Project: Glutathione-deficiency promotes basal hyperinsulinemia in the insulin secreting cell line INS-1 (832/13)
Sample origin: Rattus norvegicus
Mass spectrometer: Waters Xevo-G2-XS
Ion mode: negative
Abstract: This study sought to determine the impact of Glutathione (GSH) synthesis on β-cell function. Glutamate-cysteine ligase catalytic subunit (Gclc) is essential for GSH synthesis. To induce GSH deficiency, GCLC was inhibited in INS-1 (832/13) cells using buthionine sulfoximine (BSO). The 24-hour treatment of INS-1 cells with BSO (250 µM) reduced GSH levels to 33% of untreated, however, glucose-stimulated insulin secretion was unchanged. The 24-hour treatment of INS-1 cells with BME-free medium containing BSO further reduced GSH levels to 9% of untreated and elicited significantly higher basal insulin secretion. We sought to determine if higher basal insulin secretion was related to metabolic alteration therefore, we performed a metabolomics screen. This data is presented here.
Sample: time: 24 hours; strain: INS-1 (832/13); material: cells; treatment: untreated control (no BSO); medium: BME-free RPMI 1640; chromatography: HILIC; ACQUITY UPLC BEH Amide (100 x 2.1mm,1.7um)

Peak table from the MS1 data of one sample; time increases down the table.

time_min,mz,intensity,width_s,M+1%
7.77,994.945,7.8e3,2,100
7.77,148.963,7.1e3,3,-
7.77,708.339,2.0e4,2,54
7.77,559.907,8.2e3,4,-
7.78,1012.988,7.2e4,4,20
7.78,263.475,7.0e4,5,23
7.78,639.553,3.3e4,2,39
7.78,639.305,2.6e4,2,98
7.78,625.935,1.6e4,5,25
7.78,325.184,1.1e4,6,-
7.78,304.551,1.1e4,3,39
7.78,392.903,9.9e3,4,19
7.78,607.922,9.4e3,4,24
7.78,573.963,8.9e3,5,29
7.78,312.463,8.3e3,5,24
7.78,1138.536,7.9e3,3,155
7.78,1056.940,6.0e3,5,40
7.78,1089.513,6.0e3,3,105
7.78,532.446,5.2e3,3,86
7.78,507.619,7.4e4,3,-
7.78,487.976,5.2e4,4,11
7.78,1034.961,3.9e4,4,31
7.78,158.924,3.5e4,4,-
7.78,201.025,3.2e4,6,18
7.78,134.046,2.9e4,4,7
7.78,517.473,2.9e4,4,71
7.78,426.229,2.9e4,3,-
7.78,506.619,2.4e4,3,-
7.78,176.934,1.8e4,4,-
7.78,264.473,1.2e4,4,-
7.78,672.069,1.1e4,3,25
7.78,450.900,1.1e4,2,-
7.78,272.954,1.0e4,2,-
7.78,510.522,9.1e3,2,-
7.78,426.398,8.0e3,3,-
7.78,529.956,7.2e3,4,14
7.78,311.168,6.8e3,6,20
7.78,217.001,6.7e3,6,-
7.78,270.918,5.2e3,3,-
7.79,402.010,7.4e4,3,-
7.79,370.934,5.1e4,3,-
7.79,547.945,2.8e4,5,14
7.79,621.544,1.7e4,2,91
7.79,96.960,1.6e4,3,-
7.79,990.156,1.6e4,2,158
7.79,510.372,1.2e4,4,-
7.79,256.903,1.1e4,4,-
7.79,1138.544,8.7e3,3,139
7.79,622.297,7.8e3,2,-
7.79,585.954,6.7e3,3,-
7.79,543.942,5.6e3,6,-
7.79,621.795,2.1e4,2,-
7.79,248.957,1.7e4,2,-
7.79,96.962,1.6e4,4,-
7.80,1153.539,2.3e4,2,124
7.80,565.954,1.8e4,5,-
7.80,768.690,7.8e3,2,126
7.81,387.103,6.2e4,2,14
7.81,405.115,6.2e4,3,15
7.81,409.109,5.6e4,3,12
7.81,391.099,2.2e4,3,14
7.81,386.928,2.1e4,2,-
7.81,373.090,1.6e4,2,16
7.81,320.977,1.2e4,5,-
7.81,339.323,9.8e3,2,-
7.81,329.098,8.5e3,2,-
7.81,650.724,7.4e3,2,-
7.81,347.109,6.9e3,3,22
7.81,416.967,5.6e3,3,-
7.82,813.654,2.5e4,2,56
7.82,813.404,1.5e4,2,150
7.82,788.852,1.2e4,3,70
7.82,650.719,8.1e3,2,-
7.82,650.924,7.1e3,2,-
7.82,802.371,7.0e3,2,108
7.82,620.054,4.1e4,2,16
7.82,579.582,3.1e4,1,45
7.82,384.984,1.4e4,2,9
7.82,421.054,1.1e4,2,-
7.82,802.195,7.0e3,2,107
7.82,549.949,5.2e3,6,-
7.83,579.466,4.2e4,2,23
7.83,605.098,1.9e4,2,-
7.83,273.002,2.2e4,2,-
7.83,504.122,5.8e3,2,-
7.84,464.096,3.6e4,1,-
7.84,553.092,2.0e4,1,-
7.84,349.054,8.0e3,2,-
7.84,306.077,7.7e3,2,-
7.84,548.111,7.7e3,2,-
7.84,495.109,7.5e3,1,-
7.84,554.087,6.8e3,1,-
7.84,442.018,6.7e4,3,12
7.84,679.817,1.7e4,2,120
7.84,680.571,1.0e4,2,-
7.84,1044.173,6.4e3,2,160
7.84,866.746,5.1e3,2,126
7.85,680.071,2.6e4,2,7
7.85,702.071,1.2e4,3,34
7.85,1067.907,6.4e3,3,-
7.86,662.309,2.2e4,2,6
7.86,240.330,1.7e4,2,-
7.86,662.059,1.6e4,2,98
7.86,1067.539,1.1e4,3,-
7.86,951.938,8.9e3,3,101
7.86,662.810,8.7e3,2,-
7.86,952.439,8.3e3,3,63
7.86,948.806,7.4e3,3,-
7.86,649.118,6.5e3,2,-
7.86,813.042,6.1e3,2,-
7.86,948.699,5.9e3,3,129
7.86,1067.290,5.3e3,3,185
7.86,1187.095,5.1e3,3,-
7.86,302.371,8.0e4,3,19
7.86,128.034,7.0e4,3,-
7.86,196.059,4.9e4,3,-
7.86,320.388,4.2e4,2,-
7.86,156.077,1.9e4,3,-
7.86,327.051,1.7e4,4,-
7.86,404.064,1.6e4,2,-
7.86,285.044,1.4e4,3,20
7.86,172.060,1.3e4,3,-
7.86,1067.664,1.0e4,4,-
7.86,380.029,8.3e3,2,17
7.86,362.019,7.4e3,2,15
7.86,647.065,5.1e3,1,-
7.87,447.940,6.5e4,3,10
7.87,1138.893,5.7e4,2,206
7.87,445.941,4.5e4,3,-
7.87,444.941,3.9e4,3,-
7.87,854.167,3.2e4,2,67
7.87,446.943,2.7e4,3,-
7.87,342.043,2.7e4,2,13
7.87,216.052,2.0e4,2,-
7.87,443.941,2.0e4,3,-
7.87,683.331,8.0e3,2,-
7.87,854.418,3.1e4,2,6
7.87,1073.005,2.7e4,2,114
7.87,853.919,1.9e4,2,55
7.87,714.999,1.0e4,2,109
7.87,683.130,8.9e3,2,-
7.88,338.047,1.3e4,3,-
7.88,259.020,8.3e3,3,-
7.88,568.259,1.6e4,2,-
7.89,568.011,1.2e4,2,79
7.89,272.086,6.0e3,3,-
7.89,593.524,6.7e4,2,3
7.89,593.274,4.7e4,2,91
7.89,594.024,2.0e4,2,-
7.89,1187.907,1.5e4,2,123
7.89,1076.552,1.3e4,2,176
7.89,248.973,5.9e3,3,-
7.89,798.696,5.2e3,2,121
7.90,1198.553,9.3e3,2,120
7.90,885.112,6.5e3,3,38
7.90,521.983,4.9e4,3,10
7.90,294.082,2.2e4,3,-
7.90,308.098,6.3e3,3,31
7.90,477.190,5.9e3,2,26
7.90,1032.967,5.5e3,2,102
7.91,610.112,2.6e4,2,-
7.91,1154.033,2.3e4,2,118
7.91,639.139,2.1e4,2,28
7.91,769.019,8.5e3,2,115
7.91,436.106,8.3e3,2,-
7.91,665.251,6.8e3,1,-
7.91,494.968,5.4e3,2,-
7.92,465.980,2.8e4,2,-
7.92,387.046,1.8e4,13,-
7.92,772.163,7.8e3,2,-
7.92,869.096,7.8e3,2,125
7.92,618.097,7.4e3,3,-
7.92,502.989,6.6e4,4,-
7.92,811.705,5.3e4,2,126
7.92,400.955,1.6e4,4,-
7.92,855.186,1.4e4,2,28
7.92,1130.902,1.0e4,2,38
7.92,1131.236,9.7e3,2,15
7.92,518.983,9.6e3,9,-
7.92,340.840,6.7e3,2,-
7.92,1131.568,6.0e3,2,-
7.92,608.776,5.8e3,2,-
7.92,418.029,5.5e3,2,-
7.93,313.921,4.3e4,2,-
7.93,652.171,6.8e3,2,26
7.93,679.042,5.5e3,3,-
7.93,484.382,7.3e4,2,-
7.93,484.558,6.9e4,1,-
7.93,158.924,5.1e4,3,-
7.93,542.927,3.5e4,2,15
7.93,564.951,2.3e4,3,27
7.93,483.571,2.0e4,2,-
7.93,634.035,2.0e4,2,-
7.93,575.983,1.5e4,2,-
7.93,633.787,1.4e4,2,93
7.93,493.943,1.3e4,2,-
7.93,272.958,1.2e4,2,-
7.93,487.239,1.0e4,2,-
7.93,566.958,9.5e3,2,-
7.93,805.371,5.3e3,2,152
7.94,524.916,7.5e4,2,10
7.94,256.903,6.0e4,3,-
7.94,504.947,5.3e4,3,-
7.94,403.198,2.2e4,3,-
7.94,251.961,1.5e4,3,24
7.94,480.976,9.0e3,3,21
7.94,134.046,8.8e3,4,-
7.94,441.030,7.8e3,3,-
7.94,634.540,6.5e3,2,-
7.94,520.998,3.1e4,3,-
7.94,629.019,7.8e3,2,-
7.95,742.069,1.5e4,2,23
7.95,372.960,3.7e4,3,-
7.95,1016.463,3.6e4,3,111
7.95,520.014,9.5e3,4,-
7.95,236.901,7.6e3,4,-
7.95,355.934,6.9e3,4,-
7.95,677.304,5.3e3,2,97
7.96,534.565,3.3e4,3,42
7.96,606.074,2.2e4,4,-
7.96,1137.530,1.7e4,3,117
7.96,728.173,6.3e3,2,-
7.97,772.168,6.8e4,2,31
7.97,373.945,1.5e4,2,-
7.97,234.914,1.3e4,6,-
7.97,654.150,6.6e3,1,-
7.97,554.122,5.8e3,2,-
7.97,610.113,2.6e4,6,-
7.97,540.053,6.5e3,9,-
7.98,715.110,4.6e4,3,22
7.98,621.167,3.1e4,4,22
7.98,247.035,1.5e4,2,-
7.98,159.055,1.0e4,2,-
7.98,665.154,7.1e3,3,-
7.98,316.059,6.4e3,2,31
7.98,633.127,7.4e4,2,18
7.98,612.601,4.3e4,2,-
7.98,667.064,3.1e4,2,20
7.98,272.089,2.9e4,2,-
7.98,304.060,2.2e4,3,-
7.98,482.101,1.5e4,2,-
7.98,306.568,1.4e4,2,-
7.98,338.047,1.3e4,2,-
7.98,305.382,1.1e4,1,-
7.98,623.152,1.1e4,3,-
7.98,333.027,9.6e3,2,28
7.98,800.828,6.9e3,2,81
7.98,616.140,5.8e3,2,-
7.98,334.026,5.2e3,2,27
7.98,296.062,5.2e3,2,29
7.99,990.961,5.6e3,2,114
7.99,548.111,2.2e4,6,22
7.99,753.171,1.4e4,4,31
7.99,563.124,9.7e3,3,-
7.99,593.136,7.6e3,2,-
8.00,566.186,1.5e4,1,30
8.00,749.186,1.1e4,3,31
8.00,520.567,7.1e3,2,-
8.00,731.320,7.0e3,3,102
8.00,438.077,6.1e3,2,-
8.00,587.133,1.8e4,10,-
8.00,552.168,1.4e4,2,22
8.00,584.139,1.2e4,3,25
8.00,755.182,9.1e3,4,-
8.00,771.182,5.7e3,3,-
8.00,683.166,5.7e3,3,-
8.01,308.099,2.4e4,12,-
8.01,744.170,9.8e3,2,35
8.01,1050.489,8.5e3,2,88
8.01,132.029,7.4e3,14,-
8.01,585.952,6.7e3,3,-
8.01,555.063,5.8e3,2,-
8.01,840.385,5.5e3,2,-
8.01,840.182,5.5e3,2,-
8.01,495.957,5.5e3,4,-
8.01,480.945,6.1e4,3,-
8.01,402.010,4.4e4,2,-
8.01,482.199,2.0e4,2,-
8.01,538.153,2.0e4,2,-
8.01,217.119,1.1e4,4,-
8.01,497.971,7.8e3,4,-
8.01,383.999,6.0e3,3,-
8.02,145.375,2.3e4,2,-
8.02,881.854,1.0e4,2,95
8.02,461.950,9.8e3,2,-
8.02,227.099,7.1e3,4,-
8.02,151.118,6.3e3,3,-
8.02,1090.999,5.6e3,2,94
8.02,524.135,5.2e3,2,-
8.02,1071.181,7.3e4,2,33
8.02,706.147,3.0e4,2,25
8.02,546.072,2.4e4,2,36
8.02,669.151,2.1e4,4,27
8.02,356.385,1.8e4,2,42
8.02,535.316,1.3e4,1,-
8.02,1093.161,8.8e3,2,42
8.02,991.213,7.5e3,2,-
8.02,547.066,7.4e3,2,-
8.02,644.148,6.9e3,2,33
8.02,1091.248,6.2e3,2,-
8.02,662.158,6.1e3,2,36
8.02,319.062,5.6e3,4,-
8.03,533.170,7.2e3,2,-
8.03,280.105,7.0e3,6,-
8.03,151.116,5.9e3,2,-
8.03,449.319,5.9e4,1,-
8.03,369.094,3.5e4,2,-
8.03,449.492,1.7e4,1,-
8.03,345.093,8.8e3,2,-
8.03,795.183,8.8e3,3,-
8.03,595.177,8.7e3,3,29
8.04,386.094,7.9e4,2,29
8.04,773.478,5.1e4,2,-
8.04,653.155,2.8e4,2,26
8.04,711.196,2.5e4,2,29
8.04,326.074,2.4e4,2,25
8.04,328.924,1.5e4,3,-
8.04,729.207,1.5e4,2,33
8.04,783.217,1.3e4,2,-
8.04,773.705,1.2e4,2,-
8.04,364.097,9.1e3,2,-
8.04,795.175,8.4e3,3,-
8.04,341.077,6.8e3,3,35
8.04,346.933,6.1e3,3,-
8.04,435.124,5.9e3,14,26
8.04,442.016,5.6e4,2,10
8.04,975.301,2.4e4,2,35
8.04,254.990,2.3e4,2,-
8.04,543.962,1.7e4,3,12
8.04,519.966,1.2e4,3,-
8.04,522.213,9.0e3,2,-
8.05,706.293,2.1e4,2,71
8.05,781.185,7.1e3,6,37
8.05,935.247,7.8e3,3,45
8.05,905.243,5.1e3,2,-
8.07,338.988,2.4e4,4,-
8.07,478.976,1.1e4,3,-
8.07,479.961,3.3e4,3,-
8.08,176.935,2.0e4,4,-
8.08,616.107,1.3e4,3,45
8.08,445.085,7.6e3,3,-
8.08,314.907,6.3e3,3,-
8.08,1125.157,6.3e3,2,170
8.08,472.036,5.8e3,4,-
8.08,935.254,8.5e3,3,-
8.10,1179.838,5.5e3,2,-
8.11,398.823,2.4e4,2,-
8.11,318.857,1.1e4,3,-
8.11,1048.360,6.8e3,3,-
8.11,198.907,6.4e3,2,-
8.11,236.904,5.4e3,9,-
8.11,1198.488,1.1e4,4,-
8.11,1118.385,6.6e3,1,-
8.12,984.300,9.4e3,2,46
8.12,1118.520,6.6e3,2,-
8.16,1137.356,4.7e4,2,42
8.16,556.166,7.6e3,2,56
8.16,1113.346,6.8e3,2,-
8.18,609.205,1.5e4,2,54
8.18,159.113,1.0e4,3,-
8.18,294.883,5.2e3,3,-
8.18,552.004,1.2e4,3,-
8.19,690.233,1.0e4,1,70
8.20,1198.130,6.5e4,3,-
8.20,1198.838,1.9e4,3,-
8.20,232.925,1.2e4,6,-
8.20,838.437,8.5e3,2,-
8.20,1047.174,8.4e3,2,-
8.20,985.453,7.5e3,3,-
8.20,478.789,7.2e3,2,-
8.20,1119.248,7.0e3,3,174
8.21,1118.453,5.6e4,3,-
8.21,1198.559,4.9e4,3,-
8.21,1118.588,3.8e4,3,32
8.21,1198.702,3.2e4,3,46
8.21,931.708,2.3e4,2,-
8.21,1050.672,1.3e4,1,-
8.21,988.864,1.3e4,2,-
8.21,1196.988,1.2e4,3,-
8.21,1199.416,1.1e4,2,154
8.21,933.925,1.1e4,2,-
8.21,989.044,9.2e3,3,-
8.21,930.763,8.4e3,2,-
8.21,884.614,7.7e3,2,-
8.21,1051.114,6.9e3,3,-
8.21,1123.510,6.1e3,3,-
8.21,1123.649,5.1e3,3,-
8.21,1198.339,7.0e4,3,-
8.21,1048.364,4.3e4,2,-
8.21,1048.487,3.7e4,3,-
8.21,986.694,3.1e4,3,-
8.21,986.517,2.9e4,3,-
8.21,1048.616,2.7e4,3,39
8.21,217.001,1.9e4,2,-
8.21,1129.196,1.5e4,3,-
8.21,988.751,1.1e4,2,-
8.21,1129.321,1.1e4,3,-
8.21,1049.798,1.1e4,2,-
8.21,1198.980,1.1e4,2,-
8.21,932.097,9.6e3,3,-
